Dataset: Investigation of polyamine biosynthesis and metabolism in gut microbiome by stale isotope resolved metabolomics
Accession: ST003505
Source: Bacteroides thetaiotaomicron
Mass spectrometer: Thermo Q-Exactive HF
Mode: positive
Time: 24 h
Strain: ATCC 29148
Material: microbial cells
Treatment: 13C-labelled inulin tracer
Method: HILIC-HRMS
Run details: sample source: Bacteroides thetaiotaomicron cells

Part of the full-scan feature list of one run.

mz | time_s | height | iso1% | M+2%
101.080 | 681 | 6.8e5 | - | -
290.146 | 681 | 2.8e5 | - | -
104.071 | 681 | 2.5e6 | - | -
347.168 | 684 | 3.9e5 | - | -
267.057 | 685 | 2.6e5 | - | -
131.082 | 687 | 8.4e5 | - | -
74.097 | 687 | 4.4e5 | - | -
104.071 | 688 | 2.4e6 | - | -
176.103 | 688 | 7.1e5 | 8 | -
131.082 | 688 | 8.8e5 | - | -
104.071 | 690 | 2.4e6 | - | -
131.082 | 690 | 7.3e5 | - | -
427.710 | 690 | 5.4e5 | 50 | -
103.132 | 691 | 4.9e5 | - | -
365.696 | 692 | 5.6e5 | - | -
272.136 | 692 | 1.1e6 | 10 | -
104.071 | 693 | 2.4e6 | - | -
131.082 | 693 | 9.0e5 | - | -
89.080 | 695 | 3.5e5 | - | -
131.082 | 697 | 8.5e5 | - | -
74.097 | 697 | 4.7e5 | - | -
684.256 | 700 | 2.8e5 | - | -
255.170 | 701 | 6.0e5 | - | -
341.047 | 701 | 2.0e5 | - | -
131.082 | 702 | 8.0e5 | - | -
90.056 | 702 | 2.4e5 | - | -
74.097 | 703 | 4.9e5 | - | -
356.372 | 703 | 3.1e5 | - | -
277.151 | 703 | 2.2e5 | - | -
374.058 | 704 | 4.7e5 | 14 | -
151.123 | 704 | 3.1e5 | 12 | -
131.082 | 706 | 8.1e5 | - | -
104.071 | 707 | 2.6e6 | - | -
104.071 | 709 | 2.5e6 | - | -
348.140 | 709 | 8.6e5 | - | -
329.157 | 709 | 2.0e5 | - | -
101.080 | 711 | 5.8e5 | - | -
104.071 | 713 | 2.4e6 | - | -
103.132 | 715 | 4.7e5 | - | -
60.045 | 716 | 3.2e5 | - | -
74.097 | 716 | 4.9e5 | - | -
338.176 | 717 | 3.9e5 | - | -
130.098 | 717 | 2.6e5 | - | -
337.172 | 719 | 2.7e6 | - | -
335.156 | 719 | 3.5e5 | - | -
385.406 | 719 | 2.5e5 | - | -
104.071 | 720 | 2.7e6 | - | -
128.071 | 722 | 3.8e5 | - | -
130.098 | 722 | 2.4e5 | - | -
101.080 | 722 | 6.4e5 | - | -
233.125 | 723 | 5.1e5 | 13 | -
128.071 | 725 | 1.2e6 | - | -
684.256 | 725 | 2.3e5 | 29 | -
74.097 | 726 | 4.8e5 | - | -
259.093 | 727 | 4.2e5 | - | -
262.140 | 727 | 2.7e5 | - | -
278.107 | 728 | 3.8e5 | - | -
309.138 | 729 | 2.8e5 | - | -
89.080 | 729 | 3.7e5 | - | -
191.103 | 730 | 2.4e6 | - | -
290.146 | 730 | 1.1e6 | 11 | -
172.061 | 733 | 2.5e5 | - | -
309.166 | 733 | 7.4e5 | - | -
192.106 | 733 | 2.1e5 | - | -
148.097 | 733 | 7.1e5 | - | -
131.082 | 734 | 9.8e5 | - | -
304.162 | 734 | 3.0e5 | - | -
213.085 | 734 | 1.9e5 | - | -
260.143 | 735 | 2.2e5 | - | -
263.088 | 738 | 7.3e5 | - | -
89.043 | 739 | 2.6e5 | - | -
228.171 | 740 | 1.4e6 | - | -
104.071 | 742 | 2.6e6 | - | -
74.097 | 742 | 5.6e5 | - | -
128.071 | 742 | 2.6e6 | - | -
257.153 | 742 | 4.8e5 | - | -
89.043 | 742 | 3.4e5 | - | -
163.133 | 742 | 1.7e6 | - | -
114.092 | 742 | 9.9e5 | - | -
381.384 | 742 | 2.9e5 | - | -
248.077 | 744 | 3.3e5 | 11 | -
289.155 | 744 | 2.9e5 | - | -
60.045 | 747 | 3.3e5 | - | -
104.071 | 747 | 2.2e6 | - | -
74.097 | 749 | 5.4e5 | - | -
106.069 | 751 | 5.2e5 | - | -
89.043 | 751 | 4.6e5 | - | -
60.045 | 752 | 3.0e5 | - | -
101.080 | 752 | 5.6e5 | - | -
104.071 | 752 | 2.0e6 | - | -
89.043 | 755 | 3.7e5 | - | -
104.071 | 756 | 2.3e6 | - | -
74.097 | 756 | 5.1e5 | - | -
101.080 | 756 | 5.4e5 | - | -
188.116 | 756 | 2.9e5 | 21 | -
74.097 | 758 | 5.7e5 | - | -
104.071 | 760 | 2.7e6 | - | -
114.092 | 760 | 1.1e6 | - | -
241.155 | 760 | 4.1e5 | 16 | -
103.132 | 760 | 3.9e5 | - | -
60.045 | 760 | 3.6e5 | - | -
74.097 | 762 | 6.1e5 | 6 | -
89.072 | 762 | 7.2e5 | - | -
89.072 | 765 | 7.7e5 | - | -
104.071 | 765 | 2.7e6 | - | -
209.129 | 765 | 3.9e5 | - | -
104.071 | 767 | 2.5e6 | - | -
89.072 | 767 | 7.2e5 | - | -
130.159 | 768 | 8.7e5 | - | -
89.072 | 769 | 6.0e5 | - | -
74.097 | 772 | 5.9e5 | - | -
210.061 | 772 | 9.3e5 | - | -
104.071 | 773 | 2.6e6 | - | -
238.092 | 773 | 9.3e5 | 10 | -
89.072 | 773 | 4.8e5 | - | -
86.061 | 773 | 3.0e5 | - | -
131.082 | 775 | 8.5e5 | - | -
276.171 | 776 | 5.1e5 | - | -
104.071 | 776 | 2.7e6 | - | -
145.134 | 776 | 9.6e5 | 9 | -
384.221 | 777 | 2.6e5 | - | -
185.108 | 777 | 2.2e5 | - | -
284.197 | 778 | 5.6e5 | - | -
383.720 | 778 | 6.0e5 | 12 | -
89.080 | 778 | 3.8e5 | - | -
206.152 | 779 | 1.2e6 | - | -
86.061 | 780 | 2.9e5 | - | -
206.654 | 780 | 2.9e5 | - | -
104.071 | 781 | 2.6e6 | - | -
128.071 | 781 | 2.7e5 | - | -
74.097 | 782 | 5.2e5 | - | -
138.091 | 783 | 2.5e5 | - | -
121.065 | 785 | 3.9e5 | - | -
138.091 | 786 | 3.7e5 | - | -
103.132 | 786 | 4.1e5 | - | -
104.071 | 787 | 2.6e6 | - | -
101.080 | 788 | 6.1e5 | - | -
74.097 | 789 | 5.7e5 | - | -
89.080 | 789 | 3.8e5 | - | -
74.097 | 791 | 5.6e5 | - | -
104.071 | 791 | 2.7e6 | - | -
104.071 | 793 | 2.5e6 | - | -
121.065 | 793 | 1.5e6 | - | -
176.148 | 794 | 3.1e5 | - | -
74.097 | 795 | 5.0e5 | - | -
101.080 | 796 | 5.3e5 | - | -
104.071 | 797 | 2.5e6 | - | -
121.065 | 797 | 2.3e6 | - | -
138.091 | 798 | 1.9e6 | - | -
103.132 | 798 | 3.7e5 | - | -
89.080 | 798 | 3.9e5 | - | -
90.092 | 799 | 4.9e5 | 6 | -
310.169 | 799 | 2.2e5 | - | -
131.118 | 800 | 5.3e5 | - | -
104.071 | 800 | 2.7e6 | - | -
74.097 | 800 | 5.9e5 | - | -
123.092 | 800 | 2.5e5 | - | -
227.139 | 801 | 2.0e5 | - | -
90.092 | 802 | 5.3e5 | - | -
131.118 | 802 | 6.6e5 | - | -
104.107 | 803 | 6.1e5 | - | -
131.118 | 804 | 6.7e5 | - | -
309.166 | 805 | 1.4e6 | - | -
101.080 | 805 | 6.7e5 | - | -
60.045 | 805 | 3.4e5 | - | -
114.092 | 806 | 1.0e6 | - | -
131.118 | 806 | 7.9e5 | - | -
130.159 | 806 | 7.6e5 | - | -
101.080 | 806 | 6.7e5 | - | -
74.097 | 807 | 6.1e5 | - | -
104.071 | 809 | 2.7e6 | - | -
103.132 | 809 | 4.1e5 | - | -
131.082 | 809 | 8.1e5 | - | -
74.097 | 809 | 7.1e5 | - | -
86.061 | 810 | 2.8e5 | - | -
109.124 | 810 | 2.0e5 | - | -
109.124 | 812 | 4.2e5 | - | -
109.124 | 814 | 5.9e5 | - | -
114.092 | 814 | 9.7e5 | - | -
100.078 | 816 | 2.0e5 | - | -
131.082 | 816 | 7.5e5 | - | -
475.426 | 816 | 3.1e5 | - | -
109.124 | 817 | 1.2e6 | - | -
242.150 | 817 | 4.9e5 | 15 | -
114.092 | 817 | 9.4e5 | - | -
104.071 | 818 | 2.3e6 | - | -
74.097 | 818 | 7.9e5 | - | -
238.155 | 818 | 2.7e5 | - | -
349.179 | 818 | 2.2e5 | 22 | -
150.055 | 818 | 4.3e5 | - | -
153.102 | 818 | 3.7e5 | 12 | -
88.113 | 819 | 4.2e5 | - | -
104.103 | 820 | 4.2e5 | - | -
86.061 | 820 | 2.9e5 | - | -
104.102 | 820 | 2.0e5 | - | -
104.048 | 823 | 3.5e5 | - | -
104.168 | 823 | 7.4e5 | - | -
104.046 | 824 | 4.6e5 | - | -
104.071 | 824 | 2.2e6 | - | -
104.110 | 825 | 1.7e6 | - | -
114.092 | 825 | 9.1e5 | - | -
271.196 | 825 | 3.0e5 | - | -
270.192 | 827 | 2.0e6 | - | -
104.103 | 827 | 1.0e6 | - | -
183.113 | 827 | 2.6e5 | - | -
103.801 | 827 | 2.3e5 | - | -
104.415 | 827 | 2.3e5 | - | -
251.161 | 827 | 2.2e5 | - | -
104.180 | 828 | 2.0e5 | - | -
60.045 | 829 | 3.3e5 | - | -
60.082 | 829 | 6.3e5 | - | -
74.097 | 829 | 1.2e6 | - | -
130.159 | 830 | 8.5e5 | - | -
108.121 | 830 | 7.2e5 | - | -
105.104 | 830 | 7.1e5 | - | -
105.114 | 830 | 2.8e5 | - | -
104.415 | 831 | 2.1e5 | - | -
74.097 | 832 | 1.2e6 | - | -
104.168 | 832 | 8.0e5 | 6 | -
104.104 | 832 | 9.7e5 | - | -
104.114 | 832 | 2.5e5 | - | -
104.104 | 832 | 9.8e5 | - | -
104.048 | 832 | 4.6e5 | - | -
89.080 | 833 | 4.2e5 | - | -
104.103 | 834 | 8.0e5 | - | -
104.034 | 835 | 2.8e5 | - | -
104.181 | 835 | 2.1e5 | - | -
74.097 | 835 | 1.3e6 | - | -
74.097 | 838 | 1.2e6 | - | -
114.092 | 839 | 8.2e5 | - | -
109.124 | 839 | 2.6e6 | - | -
74.097 | 839 | 1.2e6 | 6 | -
104.168 | 840 | 5.0e5 | - | -
104.113 | 840 | 2.4e5 | - | -
74.097 | 842 | 1.1e6 | - | -
357.192 | 843 | 5.2e5 | 6 | -
104.071 | 843 | 2.2e6 | - | -
74.097 | 843 | 1.0e6 | - | -
234.077 | 843 | 3.6e5 | - | -
104.103 | 843 | 2.9e5 | - | -
109.124 | 845 | 1.2e6 | - | -
356.690 | 845 | 1.4e6 | - | -
60.045 | 846 | 3.0e5 | - | -
62.061 | 846 | 3.8e5 | - | -
114.092 | 847 | 8.9e5 | - | -
131.082 | 847 | 7.2e5 | - | -
104.071 | 848 | 2.1e6 | - | -
152.127 | 848 | 7.0e5 | - | -
185.129 | 848 | 6.2e5 | 4 | -
265.112 | 848 | 4.3e5 | - | -
103.132 | 849 | 3.5e5 | - | -
104.071 | 852 | 2.0e6 | - | -
101.080 | 852 | 6.3e5 | - | -
369.250 | 852 | 4.3e5 | - | -
89.080 | 852 | 3.9e5 | 6 | -
62.061 | 853 | 9.7e5 | - | -
104.071 | 855 | 2.0e6 | - | -
101.080 | 856 | 5.9e5 | - | -
257.161 | 856 | 4.9e5 | - | -
105.111 | 856 | 3.3e5 | - | -
62.061 | 857 | 1.3e6 | 3 | -
179.630 | 858 | 2.0e5 | - | -
103.132 | 858 | 3.5e5 | - | -
292.166 | 858 | 6.8e5 | 18 | -
357.250 | 858 | 7.5e5 | - | -
399.395 | 858 | 2.6e5 | 29 | -
172.121 | 858 | 2.2e5 | - | -
179.129 | 859 | 9.6e5 | - | -
104.071 | 860 | 1.9e6 | - | -
230.150 | 861 | 1.8e6 | 12 | 2
135.092 | 861 | 2.1e5 | - | -
116.071 | 861 | 2.2e6 | - | -
115.087 | 861 | 1.1e6 | - | -
104.071 | 862 | 1.8e6 | - | -
104.071 | 865 | 1.5e6 | - | -
86.061 | 867 | 2.5e5 | - | -
85.077 | 868 | 5.1e5 | - | -
101.080 | 868 | 6.2e5 | - | -
133.091 | 868 | 2.4e5 | - | -
213.123 | 869 | 1.6e6 | 12 | -
114.055 | 870 | 2.6e6 | - | -
131.082 | 870 | 6.5e5 | - | -
266.161 | 870 | 4.3e5 | 15 | -
146.165 | 870 | 2.8e5 | - | -
135.101 | 870 | 2.0e5 | - | -
130.159 | 870 | 7.2e5 | - | -
177.061 | 872 | 2.9e5 | - | -
104.107 | 872 | 1.6e6 | - | -
133.103 | 872 | 4.9e5 | - | -
133.184 | 872 | 2.1e5 | - | -
133.009 | 872 | 2.1e5 | - | -
135.101 | 873 | 2.7e5 | - | -
133.102 | 873 | 3.0e5 | - | -
133.105 | 874 | 2.0e5 | - | -
133.584 | 874 | 2.3e5 | - | -
155.079 | 876 | 1.4e6 | 7 | -
309.150 | 876 | 2.8e5 | - | -
265.187 | 877 | 1.9e6 | 12 | -
130.159 | 877 | 6.7e5 | - | -
85.077 | 877 | 2.0e6 | - | -
344.185 | 877 | 5.9e5 | - | -
101.071 | 877 | 3.6e5 | - | -
145.097 | 877 | 3.2e5 | - | -
331.133 | 877 | 2.0e5 | - | -
159.113 | 877 | 2.0e5 | - | -
70.066 | 878 | 7.9e5 | - | -
163.108 | 878 | 3.5e5 | - | -
187.126 | 879 | 1.1e6 | - | -
133.092 | 879 | 5.9e5 | - | -
134.094 | 879 | 5.0e5 | - | -
103.087 | 879 | 3.4e5 | - | -
86.061 | 879 | 6.6e5 | - | -
373.245 | 880 | 7.5e5 | - | -
135.102 | 880 | 2.8e5 | - | -
104.071 | 881 | 1.2e6 | - | -
104.107 | 881 | 6.8e5 | - | -
129.102 | 883 | 3.0e5 | - | -
143.082 | 883 | 1.9e5 | - | -
85.077 | 883 | 1.7e6 | - | -
169.097 | 884 | 2.5e5 | - | -
318.214 | 884 | 2.0e5 | - | -
104.071 | 884 | 1.4e6 | - | -
86.061 | 884 | 8.2e5 | - | -
186.124 | 885 | 2.1e6 | - | -
114.092 | 885 | 9.4e5 | - | -
104.107 | 885 | 6.8e5 | - | -
243.134 | 885 | 3.6e5 | - | -
104.071 | 888 | 1.3e6 | - | -
131.129 | 889 | 2.1e5 | - | -
187.628 | 889 | 2.0e5 | - | -
103.087 | 889 | 6.4e5 | - | -
86.061 | 890 | 8.8e5 | - | -
112.087 | 890 | 3.7e5 | - | -
109.076 | 890 | 2.7e5 | - | -
104.071 | 892 | 1.5e6 | - | -
60.045 | 892 | 3.5e5 | - | -
89.080 | 894 | 4.3e5 | - | -
101.080 | 895 | 7.1e5 | - | -
109.076 | 896 | 4.9e5 | - | -
104.071 | 897 | 1.5e6 | - | -
158.165 | 897 | 2.3e5 | - | -
103.132 | 898 | 3.6e5 | - | -
114.055 | 898 | 1.6e6 | - | -
288.149 | 898 | 9.7e5 | 15 | 5
131.082 | 898 | 5.3e5 | - | -
279.146 | 898 | 3.3e5 | 17 | -
101.080 | 899 | 5.4e5 | - | -
112.087 | 900 | 1.9e6 | - | -
104.071 | 900 | 1.7e6 | - | -
109.076 | 902 | 6.3e5 | - | -
115.087 | 902 | 2.0e6 | - | -
114.055 | 902 | 1.1e6 | - | -
104.071 | 904 | 1.6e6 | - | -
256.177 | 904 | 1.2e6 | - | -
109.076 | 904 | 6.9e5 | - | -
74.097 | 905 | 7.0e5 | - | -
60.045 | 905 | 3.6e5 | - | -
139.087 | 905 | 3.4e5 | 9 | -
190.138 | 905 | 2.3e5 | - | -
114.092 | 906 | 7.9e5 | - | -
109.076 | 906 | 6.6e5 | 9 | -
95.061 | 906 | 3.8e5 | - | -
114.055 | 907 | 8.3e5 | - | -
266.179 | 907 | 3.9e5 | - | -
252.134 | 908 | 2.3e5 | - | -
95.061 | 908 | 3.8e5 | - | -
74.097 | 908 | 6.6e5 | - | -
189.135 | 910 | 2.6e6 | - | -
161.129 | 910 | 9.6e5 | - | -
131.082 | 910 | 5.6e5 | - | -
350.224 | 910 | 2.5e5 | 43 | -
254.174 | 910 | 2.2e5 | - | -
95.061 | 911 | 4.9e5 | - | -
243.145 | 912 | 7.5e5 | - | -
216.134 | 912 | 2.0e6 | 10 | 2
115.087 | 912 | 1.5e6 | - | -
74.097 | 912 | 6.7e5 | 8 | -
113.091 | 912 | 4.2e5 | - | -
319.161 | 912 | 2.4e5 | - | -
131.129 | 913 | 2.2e5 | - | -
95.061 | 914 | 5.2e5 | - | -
101.080 | 914 | 6.3e5 | - | -
115.087 | 915 | 1.2e6 | - | -
104.071 | 917 | 1.7e6 | - | -
89.080 | 917 | 4.3e5 | 7 | -
254.149 | 917 | 2.5e5 | - | -
95.061 | 917 | 5.7e5 | - | -
254.145 | 918 | 2.8e5 | - | -
101.080 | 919 | 6.2e5 | - | -
115.087 | 920 | 9.8e5 | - | -
116.071 | 923 | 2.5e6 | - | -
104.071 | 925 | 1.7e6 | - | -
115.087 | 925 | 8.8e5 | - | -
113.091 | 926 | 2.6e5 | - | -
128.954 | 927 | 2.2e5 | - | -
133.584 | 927 | 6.5e5 | - | -
104.071 | 927 | 1.7e6 | - | -
267.165 | 927 | 2.5e5 | - | -
115.087 | 928 | 8.0e5 | - | -
104.071 | 930 | 1.7e6 | - | -
